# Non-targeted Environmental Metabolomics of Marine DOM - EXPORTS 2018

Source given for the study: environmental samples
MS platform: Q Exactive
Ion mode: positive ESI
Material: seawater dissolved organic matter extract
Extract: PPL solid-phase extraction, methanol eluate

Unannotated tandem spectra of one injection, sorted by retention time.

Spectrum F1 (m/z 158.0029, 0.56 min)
peak_mz|rel. int.
78.9972|11
97.0076|42
106.9919|53
125.0025|100

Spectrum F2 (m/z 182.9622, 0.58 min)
peak_mz|rel. int.
84.9598|10
90.9477|8
98.9920|13
113.9637|90
122.0441|10
123.0803|4
128.0193|5
131.9742|48
134.9988|22
136.9839|3
140.0029|7
140.0541|5
141.9211|3
141.9586|14
142.0347|6
145.9899|4
146.0627|6
147.0753|20
148.0592|100
149.0081|21
153.0095|16
154.9073|11
159.9317|3
159.9692|23
160.0444|4
162.9938|27
165.0864|5
166.0695|82

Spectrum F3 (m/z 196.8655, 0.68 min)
peak_mz|rel. int.
80.9481|100
179.0814|7

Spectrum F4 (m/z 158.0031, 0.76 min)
peak_mz|rel. int.
78.9973|9
84.9599|12
97.0077|39
102.9704|3
106.9920|50
125.0026|100

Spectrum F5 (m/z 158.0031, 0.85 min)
peak_mz|rel. int.
78.9972|9
97.0076|39
106.9919|49
125.0025|100

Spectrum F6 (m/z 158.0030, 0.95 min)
peak_mz|rel. int.
78.9972|9
94.0651|3
97.0077|38
106.9920|49
125.0025|100

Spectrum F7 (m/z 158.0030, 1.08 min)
peak_mz|rel. int.
78.9972|10
97.0076|40
98.0965|4
106.9920|49
125.0025|100

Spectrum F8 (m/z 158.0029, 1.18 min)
peak_mz|rel. int.
78.9972|10
97.0076|41
106.9919|52
125.0025|100

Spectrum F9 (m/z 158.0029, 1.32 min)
peak_mz|rel. int.
78.9972|9
97.0076|37
106.9920|49
125.0025|100

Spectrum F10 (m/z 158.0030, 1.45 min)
peak_mz|rel. int.
78.9973|9
97.0077|41
106.9920|49
125.0026|100

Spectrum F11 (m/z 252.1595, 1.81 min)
peak_mz|rel. int.
111.0437|1
125.0227|1
138.0909|1
139.0974|1
148.0749|1
152.0698|1
156.1012|2
162.0906|2
164.1428|1
166.0860|4
174.0901|1
178.0853|1
185.0435|2
188.0696|1
188.1058|1
190.0849|1
192.0643|2
192.1003|2
193.0965|1
194.1163|1
206.0797|2
206.1171|3
206.1530|1
207.1116|1
207.9818|2
216.1014|2
220.0956|1
234.0764|4
234.1125|30
234.1467|3
235.1074|2
252.1580|100

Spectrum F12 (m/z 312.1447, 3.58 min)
peak_mz|rel. int.
124.0760|11
127.0390|12
138.0915|19
140.1070|23
149.0967|8
155.0342|8
178.0858|10
192.1007|11
206.0807|12
206.1167|9
216.1017|11
220.0969|31
222.1124|9
231.1020|10
234.0760|14
234.1124|24
238.1080|13
248.0921|17
248.1268|13
252.0858|9
252.1218|10
259.0963|10
262.0717|8
262.1077|45
266.1036|17
266.1387|24
276.0882|12
276.1240|18
277.1090|15
280.0822|13
280.1183|62
294.0977|41
294.1344|59
294.1708|10
295.1232|24
312.1466|100

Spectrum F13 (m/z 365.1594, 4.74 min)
peak_mz|rel. int.
157.1014|15
171.1163|12
173.0957|13
183.1168|13
185.0964|17
187.1114|12
199.1115|20
213.0917|16
213.1270|19
215.1061|17
227.1064|16
241.1225|21
245.1156|16
255.1010|17
255.1377|15
259.0956|17
259.1317|15
269.1175|14
273.1125|22
273.1449|16
283.1329|25
287.0937|14
287.1266|17
301.1091|21
301.1437|32
305.1065|12
305.1417|12
319.1193|19
319.1556|22
329.1389|28
333.1034|19
333.1437|24
347.1136|30
347.1518|40
348.1455|14
365.1626|100

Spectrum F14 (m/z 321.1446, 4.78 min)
peak_mz|rel. int.
124.0757|43
125.0838|6
135.0805|5
143.0851|5
145.1013|5
157.1015|7
159.0805|5
159.1169|6
171.1163|6
173.0966|7
187.1114|8
189.0902|5
197.0956|5
198.0760|8
201.0679|7
201.0903|9
201.1274|5
215.0814|12
215.1069|9
229.1207|9
233.0918|8
239.1071|5
243.1150|27
247.1084|48
257.1165|10
257.1536|7
261.1194|7
271.1083|12
275.1306|12
285.1133|6
285.1493|6
289.1180|16
289.1540|6
303.1334|77
303.1636|6
321.1419|100

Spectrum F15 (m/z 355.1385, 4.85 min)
peak_mz|rel. int.
109.0648|38
147.0807|38
157.1013|43
159.0806|33
161.0960|35
163.0752|35
173.0961|42
175.0758|37
177.0905|38
185.0959|35
187.1117|42
189.0909|56
203.1068|54
207.1009|33
213.0918|37
215.1064|38
217.0857|47
217.1221|43
229.1226|37
231.1019|71
245.1170|78
249.1124|51
259.0968|61
263.1273|44
273.1123|65
277.1075|55
291.1228|100
295.1190|38
305.1035|35
309.1340|51
319.1176|69
319.1543|48
323.1175|39
337.1288|95
338.1294|37
338.1636|39

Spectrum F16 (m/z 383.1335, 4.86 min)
peak_mz|rel. int.
173.0962|17
187.1122|17
189.0907|19
199.1118|18
201.0909|17
215.1072|20
217.0859|23
227.1068|17
231.1012|20
241.1224|19
245.1183|16
255.1389|16
259.0962|27
259.1337|19
273.1110|24
273.1444|18
277.1056|16
287.0907|21
287.1266|24
291.1222|19
301.1056|23
301.1417|27
305.1013|18
319.1170|29
319.1523|27
329.1366|16
337.1265|21
347.1105|20
347.1472|34
348.1472|21
351.1083|18
351.1542|17
365.1210|34
365.1593|33
366.1603|28
383.1288|100

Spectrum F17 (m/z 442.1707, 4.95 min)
peak_mz|rel. int.
173.0959|25
184.0730|30
255.1017|25
259.0963|24
269.1171|33
273.1127|30
283.1329|32
287.1277|33
301.1072|47
301.1437|37
315.1223|38
315.1588|33
317.1385|25
319.1178|28
325.1438|28
329.1070|39
329.1320|37
333.1329|36
343.1171|35
343.1544|52
347.1112|50
347.1487|36
361.1276|75
361.1652|54
365.1218|25
371.1492|32
375.1487|25
379.1370|54
379.1838|25
389.1212|68
389.1607|77
393.1150|29
407.1250|100
407.1805|75
425.1339|49
425.1848|35

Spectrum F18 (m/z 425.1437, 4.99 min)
peak_mz|rel. int.
201.0899|8
215.1071|8
227.1069|12
229.1227|8
231.1010|8
241.1223|8
243.1028|9
255.1018|9
269.1153|10
273.1108|10
287.1262|11
301.1053|10
301.1413|8
311.1254|10
315.1212|10
315.1575|8
319.1156|8
325.1408|8
329.0999|9
329.1322|10
333.1311|8
343.1171|10
343.1545|11
347.1112|10
361.1259|10
361.1693|10
365.1204|7
379.1367|8
389.1143|9
389.1643|11
390.1628|8
393.1140|8
407.1279|20
407.1722|8
408.1706|9
425.1380|100

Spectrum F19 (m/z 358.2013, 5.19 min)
peak_mz|rel. int.
148.1121|77
173.0968|4
175.0757|5
189.0909|5
191.1067|4
203.0701|4
203.1068|5
217.0865|8
217.1223|8
219.1021|5
231.1028|5
231.1391|5
235.0959|6
245.0817|6
245.1168|7
249.1125|8
259.1329|9
263.0922|10
263.1269|6
277.1071|12
277.1431|11
281.1017|6
287.1273|5
291.0864|6
291.1227|4
295.1176|16
295.1540|6
305.1021|7
305.1381|14
309.0964|10
309.1332|6
323.1123|22
323.1489|25
341.1226|15
341.1600|10
358.2016|100

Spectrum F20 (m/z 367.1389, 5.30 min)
peak_mz|rel. int.
157.1011|16
159.0807|14
171.1167|13
173.0964|18
187.1117|14
199.1118|16
201.0908|18
203.1065|15
205.1226|16
215.1069|21
229.0861|17
229.1224|20
233.1163|13
243.1018|24
243.1382|26
247.1330|14
257.1173|19
257.1538|16
261.1116|21
271.1328|21
275.1279|19
285.1122|15
285.1486|17
289.1077|23
289.1434|21
303.1231|30
303.1592|29
307.1187|15
321.1336|23
321.1715|13
331.1172|18
331.1547|25
335.1133|15
349.1281|32
349.1657|26
367.1366|100

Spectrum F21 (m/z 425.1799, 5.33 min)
peak_mz|rel. int.
157.1012|53
159.0804|51
173.0959|66
199.1119|53
201.0921|49
213.0911|55
215.1066|56
227.1070|51
229.1217|55
231.1021|60
241.1227|64
255.1002|54
255.1385|60
269.1168|52
273.1117|57
283.1322|58
287.1278|61
297.1125|50
301.1071|65
301.1433|64
311.1271|60
315.1235|52
329.1020|48
329.1388|93
343.1172|52
343.1547|96
347.1175|52
347.1494|71
361.1251|50
361.1686|80
389.1620|87
390.1622|58
393.1611|52
407.1299|48
407.1764|100
408.1749|61

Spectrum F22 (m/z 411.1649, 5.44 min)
peak_mz|rel. int.
127.0390|24
159.0807|16
173.0958|20
177.0044|41
185.0962|18
201.0913|20
215.1064|20
227.1070|24
231.1011|17
241.1220|24
243.1376|16
245.1167|25
255.1021|19
259.1329|21
269.1170|26
273.1127|18
283.1325|19
287.1280|36
297.1123|18
301.1429|24
305.1389|20
315.1226|35
319.1181|17
329.1381|31
333.1340|27
347.1492|43
351.1453|18
361.1274|17
365.1594|19
375.1415|29
376.1453|26
379.1393|21
393.0540|20
393.1522|47
394.1512|24
411.1698|100

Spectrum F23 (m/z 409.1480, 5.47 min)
peak_mz|rel. int.
81.0337|10
127.0390|15
199.1125|10
215.1068|9
225.0921|8
239.1072|9
241.1222|8
243.0690|9
243.0999|9
253.1232|11
257.1184|8
267.1025|8
269.1168|8
271.0965|9
271.1310|8
285.1116|9
285.1480|10
299.1270|13
299.1636|10
303.1228|8
313.1065|8
317.1386|11
327.1219|8
327.1585|15
331.1210|8
331.1477|8
343.0507|9
345.1353|13
345.1704|14
363.1428|12
373.1256|9
373.1651|18
377.1238|9
391.1312|17
391.1837|15
409.1464|100

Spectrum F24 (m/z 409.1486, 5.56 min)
peak_mz|rel. int.
109.0648|8
157.1011|8
159.0811|8
197.1328|8
211.1118|9
215.1074|8
227.1063|8
229.1215|7
241.1221|9
243.1013|8
253.1235|9
257.1173|12
267.1018|7
267.1361|8
271.1312|9
285.1107|8
285.1465|10
299.1256|12
299.1628|9
303.1211|10
313.1046|8
313.1415|10
327.1208|9
327.1568|14
331.1161|13
331.1531|8
345.1368|11
345.1686|11
349.1258|8
363.1421|8
373.1210|9
373.1681|12
377.1203|10
391.1301|13
391.1813|13
409.1447|100

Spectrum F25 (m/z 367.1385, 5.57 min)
peak_mz|rel. int.
157.1015|13
159.0807|12
159.1166|11
161.0962|12
171.1171|10
173.0961|13
177.0908|10
187.1113|14
199.1119|14
201.0913|13
215.1068|14
229.1227|14
233.1171|10
243.1017|15
243.1380|14
257.1177|17
257.1539|13
261.1117|15
271.0984|13
271.1312|13
275.1278|16
285.1125|13
285.1483|18
289.1074|15
289.1435|15
303.1230|23
303.1590|23
313.1438|11
321.1338|16
331.1178|14
331.1543|23
335.1129|10
349.1277|24
349.1653|27
350.1635|11
367.1360|100

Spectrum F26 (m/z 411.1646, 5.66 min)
peak_mz|rel. int.
123.0803|20
157.1014|21
173.0964|19
185.0959|22
199.1115|21
201.0909|22
203.1054|21
213.0914|19
215.1067|20
217.1225|21
227.1073|26
241.1236|27
245.1171|20
255.1019|20
259.1339|22
269.1172|24
273.1133|21
283.1329|19
287.1277|38
301.1069|19
301.1435|30
305.1381|21
315.1224|33
315.1596|19
329.1380|31
329.1753|19
333.1336|29
347.1488|36
361.1262|26
365.1621|20
375.1391|28
375.1870|20
376.1425|30
393.1526|39
394.1489|23
411.1699|100

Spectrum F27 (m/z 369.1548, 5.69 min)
peak_mz|rel. int.
157.1015|25
159.1169|24
163.0756|25
173.0961|25
175.1122|24
187.1118|22
189.0910|28
199.1119|28
201.1278|23
203.1072|31
213.1273|22
217.0867|27
217.1221|35
227.1068|28
231.1021|40
231.1373|29
245.1165|43
259.0961|22
259.1331|47
263.1276|29
273.1123|51
277.1074|23
277.1417|29
287.1276|45
291.1227|42
305.1381|60
309.1337|26
319.1177|28
333.1326|35
333.1702|23
334.1385|29
334.1693|32
337.1284|29
351.1434|53
352.1443|31
369.1519|100

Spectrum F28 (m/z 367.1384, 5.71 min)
peak_mz|rel. int.
145.1014|12
171.1167|12
173.0963|15
187.1122|13
189.0908|11
191.1067|11
199.1120|13
201.0910|16
203.1066|13
215.1070|16
217.1230|12
229.0863|12
229.1221|18
233.1171|11
243.1018|14
243.1382|20
257.1182|15
257.1531|15
261.1129|14
261.1493|11
271.1003|12
271.1324|18
275.1280|15
285.1484|19
289.1072|18
289.1435|21
303.1230|18
303.1593|25
321.1331|15
321.1696|13
331.1170|11
331.1541|24
349.1278|24
349.1652|29
350.1644|15
367.1365|100

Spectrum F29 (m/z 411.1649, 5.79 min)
peak_mz|rel. int.
135.0805|14
147.0807|14
171.1170|15
175.0747|16
199.1109|14
203.1068|18
215.1074|16
227.1069|23
229.1231|16
231.1007|14
241.1225|17
243.1373|15
245.1172|19
255.1023|15
259.1323|14
269.1172|22
271.1325|16
273.1125|17
287.1278|22
297.1118|14
301.1431|16
305.1389|16
315.1225|27
329.1381|24
329.1756|15
333.1331|28
347.1487|22
351.1436|15
365.1595|16
375.1422|20
375.1853|16
376.1417|17
379.1401|16
393.1520|30
394.1489|16
411.1678|100

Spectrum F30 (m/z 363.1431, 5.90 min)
peak_mz|rel. int.
157.1009|5
169.1003|4
171.1166|4
173.0961|4
183.1169|5
187.1116|4
197.1319|4
199.1118|5
201.0904|4
211.1117|5
213.1275|4
215.1065|5
225.1274|5
229.1225|5
239.1064|4
239.1431|4
243.1015|5
243.1376|5
253.1226|4
257.1167|6
257.1529|5
271.1327|8
281.1534|4
285.1129|5
285.1485|6
299.1284|6
299.1639|7
303.1235|5
317.1381|8
317.1744|5
327.1225|5
327.1598|7
331.1190|5
345.1324|11
345.1705|13
363.1418|100
